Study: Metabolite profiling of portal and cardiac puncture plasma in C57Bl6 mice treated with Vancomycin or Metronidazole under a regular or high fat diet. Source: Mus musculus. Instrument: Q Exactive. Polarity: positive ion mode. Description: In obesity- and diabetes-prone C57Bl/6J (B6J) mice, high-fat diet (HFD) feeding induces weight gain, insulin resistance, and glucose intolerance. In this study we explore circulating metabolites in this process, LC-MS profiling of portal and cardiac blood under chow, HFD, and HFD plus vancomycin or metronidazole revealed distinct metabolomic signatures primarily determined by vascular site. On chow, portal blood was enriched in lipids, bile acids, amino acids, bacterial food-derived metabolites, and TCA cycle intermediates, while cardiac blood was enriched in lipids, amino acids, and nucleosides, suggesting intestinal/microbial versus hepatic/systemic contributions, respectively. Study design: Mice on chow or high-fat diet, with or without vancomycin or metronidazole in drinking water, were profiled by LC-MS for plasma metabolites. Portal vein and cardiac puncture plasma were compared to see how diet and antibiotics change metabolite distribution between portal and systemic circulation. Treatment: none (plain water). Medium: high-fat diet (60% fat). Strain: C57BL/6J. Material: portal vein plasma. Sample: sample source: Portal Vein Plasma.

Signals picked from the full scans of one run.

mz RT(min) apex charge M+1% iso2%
180.086 4.66 9.5e5 - - -
276.072 4.66 5.6e5 - - -
536.387 4.66 4.3e5 2 52 -
171.185 4.66 4.1e5 - - -
97.028 4.66 2.9e5 - - -
203.052 4.66 2.4e5 - - -
368.422 4.66 2.0e5 1 24 -
386.143 4.66 1.8e5 - - -
145.049 4.66 6.4e5 - - -
186.221 4.66 3.6e5 1 19 -
100.111 4.66 2.2e5 - - -
262.073 4.66 2.1e5 - - -
478.345 4.66 1.8e5 2 44 -
244.062 4.67 2.6e6 1 11 4
81.017 4.67 1.8e6 - - -
85.028 4.67 6.6e5 1 5 -
102.127 4.67 6.4e5 - - -
262.178 4.67 5.5e5 - - -
507.366 4.67 3.2e5 2 51 -
261.129 4.67 2.6e5 - - -
80.020 4.67 8.7e5 - - -
496.270 4.67 2.4e5 1 38 -
131.162 4.68 2.5e5 - - -
465.283 4.69 3.0e5 - - -
531.307 4.69 2.8e5 - - -
198.042 4.70 3.8e5 - - -
184.026 4.70 3.1e5 - - -
514.280 4.70 2.1e5 - - -
500.301 4.70 5.3e5 - - -
482.291 4.70 4.1e5 - - -
154.016 4.70 2.4e5 - - -
226.036 4.71 1.4e6 - - -
464.280 4.71 1.4e6 - - -
208.026 4.71 5.0e5 - - -
282.277 4.71 4.2e5 - - -
498.285 4.71 2.5e6 1 28 -
462.264 4.71 9.7e5 - - -
517.327 4.71 7.0e5 - - -
339.287 4.71 6.1e5 - - -
538.278 4.71 5.7e5 - - -
516.296 4.72 2.2e6 1 33 -
337.271 4.72 7.3e5 - - -
139.122 4.72 5.3e5 - - -
159.038 4.72 1.1e6 - - -
157.027 4.73 1.3e6 - - -
139.053 4.73 8.8e5 - - -
561.352 4.73 1.0e6 - - -
239.147 4.74 2.4e6 - - -
157.041 4.74 1.7e6 - - -
83.016 4.75 1.0e6 - - -
259.073 4.76 1.4e6 - - -
158.041 4.76 5.9e5 - - -
639.850 4.76 5.3e5 - - -
533.233 4.76 5.0e5 - - -
408.253 4.76 4.6e5 - - -
322.140 4.76 3.6e5 - - -
101.003 4.77 1.4e6 - - -
168.064 4.77 9.1e5 - - -
161.026 4.77 4.9e5 - - -
256.174 4.77 1.0e6 - - -
159.960 4.77 9.1e5 - - -
480.274 4.80 1.9e6 - - -
160.033 4.80 1.2e6 - - -
533.322 4.80 8.4e5 - - -
516.295 4.80 1.7e6 - - -
159.957 4.81 9.5e5 - - -
408.257 4.81 3.8e5 - - -
157.027 4.81 1.7e6 - - -
160.017 4.83 3.7e5 - - -
101.003 4.84 2.0e6 - - -
372.256 4.84 4.5e5 - - -
159.898 4.84 2.8e5 - - -
139.053 4.84 2.4e5 - - -
175.001 4.87 5.4e5 - - -
335.003 4.87 2.9e5 - - -
391.099 4.87 8.8e5 - - -
533.210 4.88 2.8e5 - - -
295.064 4.88 5.0e5 - - -
159.958 4.88 4.6e5 - - -
159.899 4.88 1.8e5 - - -
273.082 4.89 1.1e6 - - -
366.099 4.91 6.0e5 - - -
386.143 4.91 4.0e5 - - -
639.845 4.91 2.4e5 - - -
138.042 4.92 2.5e6 - - -
109.028 4.92 6.0e5 - - -
290.074 4.92 3.8e5 - - -
271.090 4.92 2.0e6 1 17 -
231.115 4.92 4.5e5 - - -
146.052 4.93 3.6e5 - - -
639.833 4.93 3.2e5 - - -
480.275 4.94 1.3e6 1 36 -
462.264 4.94 1.1e6 - - -
81.025 4.94 2.1e6 - - -
516.296 4.94 1.4e6 1 38 -
498.285 4.95 1.4e6 1 24 -
639.851 4.95 2.7e5 - - -
291.068 4.95 1.2e6 - - -
538.278 4.95 5.1e5 - - -
162.075 4.96 1.0e6 - - -
259.102 4.96 5.0e5 - - -
144.065 4.96 6.5e5 - - -
383.113 4.96 4.0e5 - - -
159.959 4.96 2.3e5 - - -
163.059 4.97 2.0e6 - - -
181.089 4.97 9.0e5 1 11 -
127.038 4.97 2.2e6 - - -
139.049 4.97 4.8e5 - - -
342.137 4.97 3.9e5 - - -
200.100 4.97 3.7e5 - - -
270.083 4.97 3.1e5 - - -
244.078 4.97 1.5e6 1 7 -
130.049 4.97 2.7e5 - - -
365.103 4.98 3.8e5 - - -
126.021 4.98 2.4e5 - - -
360.147 4.98 1.2e6 - - -
204.086 4.98 5.0e5 - - -
609.431 4.98 2.5e5 - - -
186.075 4.98 2.0e5 - - -
97.028 4.99 1.9e6 1 5 -
344.080 4.99 4.8e5 - - -
177.065 4.99 3.8e5 - - -
136.039 4.99 1.5e6 - - -
651.529 4.99 4.4e5 1 64 -
616.171 5.00 2.9e5 - - -
128.042 5.00 1.9e5 - - -
325.110 5.00 4.3e5 - - -
99.043 5.00 2.4e5 - - -
126.054 5.01 2.1e5 - - -
159.960 5.01 2.0e5 - - -
155.069 5.01 1.9e5 - - -
625.514 5.01 1.0e6 1 62 -
153.059 5.01 2.9e5 - - -
155.052 5.01 2.1e5 - - -
583.320 5.01 1.9e5 - - -
227.149 5.02 7.9e5 - - -
360.162 5.02 2.6e5 - - -
623.498 5.02 2.4e5 - - -
580.913 5.03 2.2e5 - - -
516.296 5.04 3.6e5 - - -
599.499 5.04 2.1e6 1 50 -
630.545 5.04 3.6e5 - - -
532.366 5.04 2.2e5 - - -
533.323 5.05 7.4e5 1 41 -
480.275 5.05 7.2e5 1 38 -
291.068 5.05 2.3e5 - - -
498.285 5.05 4.5e5 - - -
219.025 5.05 3.8e5 - - -
203.042 5.05 2.1e5 - - -
580.412 5.06 3.5e5 - - -
410.048 5.06 2.1e5 - - -
74.096 5.06 1.5e6 - - -
660.466 5.06 4.6e5 - - -
248.111 5.06 3.7e5 - - -
601.515 5.07 9.0e5 1 40 -
551.392 5.07 5.8e5 2 67 -
172.096 5.07 3.4e5 - - -
689.485 5.07 2.3e5 2 77 -
270.107 5.07 4.0e5 - - -
603.531 5.08 2.5e6 1 49 14
136.061 5.08 1.8e6 - - -
152.056 5.08 5.4e5 - - -
660.968 5.08 2.9e5 2 59 -
135.101 5.08 2.3e5 - - -
632.448 5.08 2.1e5 - - -
522.371 5.09 5.3e5 2 75 -
519.039 5.09 1.8e5 - - -
474.324 5.09 4.0e5 - - -
575.499 5.10 1.1e6 1 46 -
301.137 5.10 6.1e5 1 19 -
74.096 5.10 1.9e6 - - -
269.099 5.10 7.4e5 - - -
268.117 5.10 3.3e5 - - -
159.030 5.10 3.2e5 - - -
577.515 5.10 3.1e5 1 40 -
740.519 5.10 2.0e5 2 75 -
631.445 5.11 6.2e5 2 114 -
493.852 5.11 2.5e5 - - -
114.091 5.12 2.6e5 - - -
83.060 5.12 1.1e6 - - -
256.174 5.12 5.9e5 - - -
202.052 5.12 2.3e5 - - -
456.150 5.12 2.3e5 - - -
239.147 5.13 1.4e6 - - -
493.350 5.13 3.9e5 - - -
390.102 5.13 2.4e5 - - -
391.099 5.13 8.5e5 1 19 -
711.499 5.13 3.9e5 2 80 -
342.137 5.13 3.2e5 - - -
366.099 5.13 1.9e5 - - -
602.425 5.14 1.0e6 1 32 -
416.282 5.14 5.9e5 - - -
364.119 5.14 5.0e5 - - -
712.501 5.14 1.8e5 - - -
190.106 5.14 4.9e5 - - -
226.127 5.14 3.8e5 - - -
114.066 5.14 1.9e5 - - -
602.927 5.15 6.2e5 - - -
307.024 5.15 5.9e5 - - -
464.329 5.15 3.5e5 - - -
